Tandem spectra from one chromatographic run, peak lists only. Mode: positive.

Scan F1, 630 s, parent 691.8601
379.2468 100
435.2712 31
313.2727 26
689.5141 25
226.9528 23
220.9437 17
380.2517 16
311.2997 14
309.1620 13
689.3586 12
198.0633 11
498.9026 11
602.9120 11
647.4796 11
216.9311 11
491.9984 11
233.1899 11
430.9193 11

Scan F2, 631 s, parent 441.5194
438.2493 100
315.1587 75
231.0889 72
275.1116 65
306.8989 63
399.2282 63
357.1434 62
423.3714 60
167.1012 59
268.3065 59
419.2345 59
243.1190 56
125.1295 54
288.9268 54
260.8921 53
317.0796 53
439.2731 53
245.0618 51

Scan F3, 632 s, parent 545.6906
419.2765 100
184.0615 85
275.1974 84
130.1552 75
477.2986 75
343.2893 73
217.1595 66
379.8971 66
481.2800 66
426.3817 64
303.2223 63
333.1685 63
293.1350 61
364.8931 61
529.3915 61
264.0769 60
482.2773 60
543.3724 60

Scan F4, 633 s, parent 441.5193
315.1606 100
439.2368 84
438.2500 75
371.1519 72
331.7099 70
350.2805 61
439.2773 61
373.1445 60
145.0905 58
167.0342 58
226.9553 58
405.4055 57
213.1292 54
438.7914 54
141.1229 49
235.0008 49
219.1341 48
302.9796 48

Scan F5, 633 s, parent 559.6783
303.1565 100
535.2946 65
447.2269 61
285.0000 57
216.9337 54
515.3168 54
557.4332 47
515.3340 46
556.3318 46
461.2524 45
556.3928 43
196.9752 41
189.1711 38
534.2621 38
226.9533 37
375.2035 37
501.3266 36
159.1177 35

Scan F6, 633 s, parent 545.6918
543.3973 100
529.3591 86
419.2711 83
254.1456 80
131.0877 78
481.2607 75
543.4244 75
482.2620 70
427.2692 68
510.4287 68
189.1082 64
243.1126 63
226.8857 59
441.2956 58
130.1574 57
505.3216 57
542.8335 55
499.4218 54

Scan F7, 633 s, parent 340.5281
326.1708 100
327.1813 100
240.2299 96
270.3111 96
281.9048 93
320.8816 93
338.3495 93
243.2119 91
135.0028 87
157.0315 84
142.0912 80
301.1814 80

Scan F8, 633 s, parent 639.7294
283.2618 100
559.3958 74
445.3507 59
569.4877 55
634.9053 54
636.3177 54
111.1145 51
224.9121 49
537.2435 49
215.1206 47
501.3952 47
571.4361 47
307.0800 46
233.0589 45
590.2951 45
333.1101 44
363.2452 44
354.0329 42

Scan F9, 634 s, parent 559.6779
557.4404 100
420.8853 55
288.9253 51
521.7914 44
122.0944 42
371.2309 41
376.6691 39
285.8603 38
330.8477 37
336.9226 37
364.1897 36
557.3116 36
435.2721 35
184.1341 32
279.1985 32
314.2793 32
415.2145 32
315.2006 31

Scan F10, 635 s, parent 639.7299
637.4539 100
637.3115 82
637.4258 79
283.2600 69
285.1744 68
273.0821 66
158.9632 64
385.2044 64
300.9706 63
535.9526 62
265.9615 58
147.0936 57
350.2578 57
571.3309 57
591.3343 57
281.9313 56
362.9231 56
446.2409 56

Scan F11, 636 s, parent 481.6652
441.2970 100
442.2995 43
133.0858 8
441.3685 8
167.9607 7
132.9894 7
230.1392 7
210.1100 7
258.2912 6
277.2233 6
478.3317 6
355.1559 6
279.1946 6
296.8832 6
467.3593 6
411.2337 6
256.3034 6
241.1118 6

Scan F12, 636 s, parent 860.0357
441.2959 100
442.2971 33
226.9493 9
446.3927 8
719.8668 6
315.1599 6
158.9631 5
444.2991 5
601.3953 5
857.4677 5
723.1000 5
685.4718 4
243.9453 4
353.1562 4
481.5485 4
787.8395 4
728.8039 4
443.3546 4

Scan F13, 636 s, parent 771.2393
226.9503 100
430.9092 78
498.9008 71
566.8968 70
158.9610 45
362.9221 33
441.2948 32
635.8793 31
768.4479 31
454.2866 26
589.7664 25
769.4423 24
286.2207 24
354.2713 24
478.2882 23
767.1318 23
119.9271 21
129.9893 21

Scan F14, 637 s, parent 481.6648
441.2948 100
442.2985 19
227.1257 19
226.9509 15
443.3010 13
243.1645 11
441.1018 10
125.9427 8
359.1715 8
371.1512 8
201.2080 8
228.1274 7
147.1222 7
163.1073 7
223.0533 7
263.2394 7
256.8033 7
157.1008 7

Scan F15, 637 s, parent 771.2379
226.9491 100
566.8815 33
362.9288 32
158.9635 20
702.8590 17
430.9095 15
498.9058 14
634.8689 14
346.2470 14
633.4783 13
178.0773 12
294.9346 12
464.2125 12
511.9114 12
675.3929 11
175.9516 11
286.2230 11
769.4603 11

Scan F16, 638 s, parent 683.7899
647.4768 100
226.9492 84
348.2519 70
430.2012 68
629.4686 61
429.1040 54
650.4598 50
647.7395 49
165.0135 47
423.7546 47
133.0629 46
340.2387 45
547.3824 45
129.9848 44
190.9259 44
432.2172 44
679.9509 44
362.9179 43

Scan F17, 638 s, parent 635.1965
226.9498 100
633.4629 91
362.9245 45
430.9125 43
158.9624 37
569.3236 31
633.4116 29
294.9447 25
553.3306 23
221.1555 23
567.4412 21
144.0947 20
177.1068 19
503.3629 19
632.8525 19
282.1946 19
363.9246 19
632.5723 19

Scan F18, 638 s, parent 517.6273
442.2907 100
226.9504 78
515.3324 56
414.9662 53
474.2328 50
514.4128 50
243.9345 42
514.3182 42
515.3832 41
122.0897 40
291.1620 40
515.2362 39
515.4612 39
184.8850 37
345.1927 37
287.1663 35
430.9111 35
123.0699 34

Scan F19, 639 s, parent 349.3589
142.9509 100
347.1295 96
347.2502 90
347.3186 81
283.0783 80
274.9857 74
310.7023 70
347.1764 67
344.8683 64
181.1093 59

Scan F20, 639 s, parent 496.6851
226.9517 100
227.1263 64
362.9196 41
281.2442 37
158.9617 30
353.2670 25
294.9388 22
494.5645 19
228.1317 18
488.0770 18
121.0689 16
227.9520 16
417.2440 16
354.2667 16
94.0872 15
112.0517 14
165.0866 14
171.1372 14

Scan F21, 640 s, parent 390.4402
325.1613 100
189.0121 84
388.3971 76
283.1685 74
133.0792 69
225.0132 69
342.0951 63
253.2230 61
254.8752 61
331.1768 61
150.0204 60
388.2477 60
252.8767 58
323.2126 58
177.1071 56
371.2167 50

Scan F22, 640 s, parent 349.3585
347.1199 100
347.1606 94
347.2220 58
216.9128 51
307.2643 51
227.1282 46
102.0858 45
226.9453 41

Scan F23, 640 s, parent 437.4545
434.2962 100
371.1602 92
344.3510 66
300.9804 64
301.1754 62
390.2540 62
419.4413 53
183.0099 48
394.8979 47
435.3771 46
435.2883 45
435.2179 42
299.0749 39
400.4088 39
435.1802 34
435.2605 30

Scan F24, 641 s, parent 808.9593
390.2429 100
441.2986 49
391.2465 34
442.3014 20
226.9511 14
566.8831 11
392.2456 10
401.9336 9
165.0879 8
526.1815 8
454.5334 8
430.9073 8
448.2729 7
170.9966 7
198.1858 7
202.1039 7
200.9522 6
373.0631 6

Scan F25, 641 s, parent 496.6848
227.1251 100
226.9509 83
353.2618 39
494.5671 36
362.9285 28
354.2745 26
158.9631 20
228.1316 19
455.1274 16
200.1429 14
463.7890 13
466.1659 13
165.0926 13
430.9153 13
427.2027 12
243.2983 12
456.1339 12
493.3436 11

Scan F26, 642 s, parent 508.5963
441.2943 100
442.2939 31
385.3252 28
448.3192 25
426.3370 22
179.1012 14
253.1059 13
384.3294 13
490.4444 13
443.3369 13
349.3158 12
439.8708 12
481.2612 12
463.4891 12
493.3829 12
505.1285 11
340.1659 11
159.1225 11

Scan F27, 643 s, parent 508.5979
441.2962 100
442.3015 49
499.3595 21
437.2315 19
505.3123 19
503.3935 19
502.3995 18
448.3260 17
504.4032 15
362.9343 14
494.3701 13
367.2758 13
501.3950 13
265.9552 13
506.3987 13
496.8373 12
171.0645 12
444.3855 11

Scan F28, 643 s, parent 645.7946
335.2144 100
391.2453 56
643.4903 37
643.4421 35
643.3316 34
611.4266 32
226.9485 31
611.4610 31
525.3611 26
432.2269 25
559.2734 24
589.5026 24
184.8802 24
642.3902 24
161.1420 23
503.3958 23
577.5114 23
333.2084 23

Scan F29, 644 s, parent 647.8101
645.4700 100
335.2177 53
644.3917 40
442.9563 17
645.3898 16
379.9112 16
390.2271 15
430.9111 14
391.2491 14
442.3051 14
644.4774 13
584.3956 13
303.2428 13
349.1828 12
403.3210 12
224.1965 12
579.3105 12
173.0139 11

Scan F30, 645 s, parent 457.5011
455.2710 100
376.3546 72
454.4952 69
345.1790 60
377.3543 60
395.1594 55
175.0165 54
243.1218 54
185.8906 52
393.2278 47
191.0035 46
455.3203 46
128.1408 45
252.8752 43
455.7862 43
107.0685 42
137.1287 42
390.4118 41

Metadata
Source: Cyanobacteria
Instrument: maXis
Preparation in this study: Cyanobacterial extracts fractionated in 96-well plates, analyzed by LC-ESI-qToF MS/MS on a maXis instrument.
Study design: A library of chromatographic fractions from cyanobacteria collections was profiled by LC-MS/MS for molecular networking and natural product discovery. Runs are plate-well fractions plus DMSO and solvent blanks; no treatment comparison is designed.
Sample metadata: method: LC-ESI-qToF MS/MS, maXis
Title: Cyanobacteria
Repository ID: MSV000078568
